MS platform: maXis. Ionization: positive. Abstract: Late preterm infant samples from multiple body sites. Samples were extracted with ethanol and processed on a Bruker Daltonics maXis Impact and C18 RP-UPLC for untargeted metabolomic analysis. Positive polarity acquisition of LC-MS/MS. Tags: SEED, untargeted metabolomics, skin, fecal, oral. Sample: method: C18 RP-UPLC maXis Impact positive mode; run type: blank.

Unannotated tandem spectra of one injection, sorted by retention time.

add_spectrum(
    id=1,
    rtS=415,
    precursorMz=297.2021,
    x=[93.068, 149.022, 150.981, 168.992, 197.014, 212.986, 215.023, 297.202],
    relInt=[60, 103, 68, 71, 95, 54, 97, 999]
)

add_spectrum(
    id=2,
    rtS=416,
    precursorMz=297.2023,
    x=[93.072, 105.036, 149.024, 155.088, 168.993, 178.999, 195.011, 197.012, 215.021, 297.203],
    relInt=[48, 85, 121, 89, 50, 76, 70, 79, 84, 999]
)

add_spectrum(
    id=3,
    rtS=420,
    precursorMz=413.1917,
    x=[105.032, 149.059, 153.052, 212.985, 238.999, 256.931, 265.011, 274.937, 276.933, 283.024, 301.067, 301.141, 302.069, 413.192],
    relInt=[141, 280, 216, 48, 55, 38, 34, 43, 49, 39, 708, 58, 74, 999]
)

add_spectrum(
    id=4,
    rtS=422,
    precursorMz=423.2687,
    x=[105.032, 149.022, 162.979, 165.090, 180.988, 281.172, 293.133, 297.064, 311.145, 312.145, 405.258, 406.265, 421.249, 423.270],
    relInt=[9, 12, 9, 12, 19, 29, 9, 10, 86, 16, 151, 30, 15, 999]
)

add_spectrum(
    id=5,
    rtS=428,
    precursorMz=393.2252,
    x=[105.034, 115.073, 149.023, 149.062, 150.026, 337.181, 355.192, 369.173, 379.312],
    relInt=[61, 94, 999, 54, 115, 45, 97, 45, 77]
)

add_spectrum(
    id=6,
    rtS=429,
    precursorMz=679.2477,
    x=[337.103, 338.107, 365.134, 366.138],
    relInt=[471, 107, 999, 259]
)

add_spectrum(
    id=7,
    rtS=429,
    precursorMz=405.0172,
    x=[105.033, 106.036, 149.023, 149.059, 195.009, 212.979, 283.024, 283.260],
    relInt=[373, 53, 180, 999, 55, 46, 82, 190]
)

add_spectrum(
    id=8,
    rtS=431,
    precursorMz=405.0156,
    x=[105.033, 125.094, 149.022, 149.059, 150.022, 150.062, 150.982, 163.072, 185.115, 195.009, 212.984, 238.999, 283.021, 283.263],
    relInt=[427, 96, 720, 999, 49, 62, 58, 50, 47, 42, 86, 54, 72, 184]
)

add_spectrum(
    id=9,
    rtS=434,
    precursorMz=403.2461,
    x=[105.033, 106.035, 107.084, 115.963, 125.096, 133.971, 149.023, 149.059, 150.027, 150.060, 163.074, 167.034, 212.984, 283.022],
    relInt=[386, 46, 75, 53, 246, 94, 999, 782, 101, 54, 69, 55, 50, 81]
)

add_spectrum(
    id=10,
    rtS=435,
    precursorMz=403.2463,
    x=[95.047, 105.032, 107.085, 125.094, 126.102, 149.023, 149.059, 150.027, 164.982, 238.998, 283.024, 283.261, 284.266, 400.311],
    relInt=[45, 367, 148, 229, 65, 999, 658, 67, 60, 61, 57, 125, 44, 50]
)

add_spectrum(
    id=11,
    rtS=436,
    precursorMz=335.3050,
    x=[69.045, 81.070, 105.033, 106.039, 116.964, 149.059, 150.062, 160.990, 179.003, 197.011, 215.023, 333.257, 333.287, 335.304],
    relInt=[100, 17, 79, 13, 13, 90, 61, 13, 25, 29, 20, 14, 51, 999]
)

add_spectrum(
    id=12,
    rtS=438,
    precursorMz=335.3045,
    x=[69.045, 105.033, 106.036, 149.059, 150.061, 179.000, 197.011, 215.023, 333.195, 333.288, 335.304],
    relInt=[112, 109, 25, 122, 73, 24, 26, 39, 15, 72, 999]
)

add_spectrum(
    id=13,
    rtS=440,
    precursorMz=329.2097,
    x=[95.015, 105.033, 149.059, 157.068, 171.082, 187.111, 188.115, 197.013, 199.109, 213.127, 226.891, 227.145, 310.309, 311.314],
    relInt=[49, 320, 999, 50, 132, 427, 52, 51, 81, 90, 137, 81, 399, 88]
)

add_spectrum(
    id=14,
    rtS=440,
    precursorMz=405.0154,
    x=[81.070, 99.082, 105.033, 127.074, 149.023, 149.060, 150.060, 179.004, 195.014, 212.982, 283.025],
    relInt=[82, 65, 382, 200, 336, 999, 76, 41, 45, 53, 130]
)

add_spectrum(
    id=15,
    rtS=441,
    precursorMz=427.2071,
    x=[105.034, 141.127, 149.059, 167.062, 287.194, 315.079, 371.192, 427.213],
    relInt=[414, 245, 248, 368, 248, 445, 288, 999]
)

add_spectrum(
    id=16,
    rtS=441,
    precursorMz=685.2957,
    x=[259.056, 337.103, 338.106, 371.181, 372.184],
    relInt=[110, 582, 120, 999, 232]
)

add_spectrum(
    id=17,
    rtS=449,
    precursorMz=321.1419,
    x=[105.032, 116.963, 134.973, 160.988, 161.096, 163.075, 176.983, 177.127, 178.129, 179.000, 205.015, 223.024, 272.855, 319.319],
    relInt=[67, 130, 104, 87, 247, 616, 60, 999, 107, 388, 526, 140, 70, 52]
)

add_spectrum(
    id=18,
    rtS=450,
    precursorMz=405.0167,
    x=[105.033, 149.023, 149.059, 150.061, 163.073, 164.984, 205.016, 239.004, 283.028],
    relInt=[381, 73, 999, 113, 49, 44, 43, 70, 79]
)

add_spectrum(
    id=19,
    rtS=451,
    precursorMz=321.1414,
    x=[116.963, 134.973, 160.987, 161.096, 163.075, 164.080, 176.984, 177.127, 178.129, 179.000, 203.004, 205.015, 206.017, 223.028],
    relInt=[109, 165, 93, 228, 621, 47, 76, 999, 89, 400, 49, 695, 55, 147]
)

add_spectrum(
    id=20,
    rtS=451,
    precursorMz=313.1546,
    x=[105.033, 149.060, 150.061, 161.095, 163.027, 177.127, 189.044, 207.053],
    relInt=[373, 999, 68, 122, 56, 223, 42, 85]
)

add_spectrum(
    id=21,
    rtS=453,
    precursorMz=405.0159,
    x=[105.033, 129.018, 149.022, 149.060, 150.062, 163.077, 195.009, 239.003, 283.025, 405.017],
    relInt=[511, 136, 77, 999, 48, 48, 42, 58, 62, 64]
)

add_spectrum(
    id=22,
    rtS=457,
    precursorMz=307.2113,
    x=[121.013, 137.008, 138.008, 139.022, 153.003, 154.004, 155.018, 156.018, 156.999, 171.013, 172.013, 173.011, 223.118, 239.111],
    relInt=[276, 480, 49, 57, 483, 70, 441, 54, 49, 999, 142, 75, 191, 83]
)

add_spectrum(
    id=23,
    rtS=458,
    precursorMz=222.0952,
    x=[97.968, 113.963, 114.986, 118.997, 123.991, 131.974, 132.996, 137.008, 153.003, 155.018, 166.946, 171.013, 184.956, 202.966],
    relInt=[179, 253, 160, 147, 466, 174, 237, 479, 412, 571, 305, 999, 308, 160]
)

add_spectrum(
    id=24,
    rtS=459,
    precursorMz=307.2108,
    x=[121.013, 137.008, 138.008, 139.023, 153.003, 154.004, 155.018, 156.018, 156.999, 171.013, 172.014, 173.011, 223.117, 239.111],
    relInt=[245, 464, 50, 55, 408, 53, 419, 50, 59, 999, 101, 55, 124, 68]
)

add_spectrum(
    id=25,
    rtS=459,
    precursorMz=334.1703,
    x=[105.033, 149.059, 153.003, 154.999, 155.018, 171.012, 173.010, 226.948, 244.958, 254.960, 254.997, 256.978, 270.992, 274.987],
    relInt=[484, 999, 152, 92, 125, 240, 155, 129, 203, 90, 122, 140, 242, 94]
)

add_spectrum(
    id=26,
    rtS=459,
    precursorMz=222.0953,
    x=[97.968, 113.963, 114.986, 118.998, 123.991, 131.974, 132.996, 137.008, 153.003, 155.018, 166.945, 171.013, 184.955, 202.966],
    relInt=[171, 259, 197, 194, 360, 245, 226, 450, 457, 627, 323, 999, 266, 142]
)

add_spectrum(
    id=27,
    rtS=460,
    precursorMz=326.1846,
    x=[105.032, 121.012, 137.007, 146.007, 153.002, 154.003, 155.018, 171.014, 182.997, 188.051, 230.097, 239.111, 263.144, 272.146],
    relInt=[123, 244, 551, 137, 638, 126, 540, 999, 155, 130, 212, 123, 157, 188]
)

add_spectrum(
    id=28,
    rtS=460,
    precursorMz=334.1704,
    x=[105.033, 149.059, 150.062, 155.000, 155.019, 157.016, 171.014, 173.010, 226.948, 244.959, 256.977, 270.997, 272.937, 332.326],
    relInt=[411, 999, 100, 64, 80, 74, 111, 87, 71, 57, 116, 95, 62, 61]
)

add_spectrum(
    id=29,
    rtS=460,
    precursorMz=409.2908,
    x=[105.032, 149.022, 149.058, 208.937, 226.947, 227.947, 228.959, 242.944, 244.958, 260.955, 293.030, 329.049, 381.186, 409.290],
    relInt=[281, 202, 566, 133, 588, 104, 115, 172, 557, 229, 156, 225, 126, 999]
)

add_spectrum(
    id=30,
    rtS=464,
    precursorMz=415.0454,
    x=[105.033, 149.060, 150.062, 150.986, 168.994, 195.010, 197.013, 212.987, 238.999, 265.012, 283.026, 329.174, 413.226, 413.278],
    relInt=[358, 999, 89, 118, 61, 87, 58, 57, 275, 56, 324, 100, 71, 94]
)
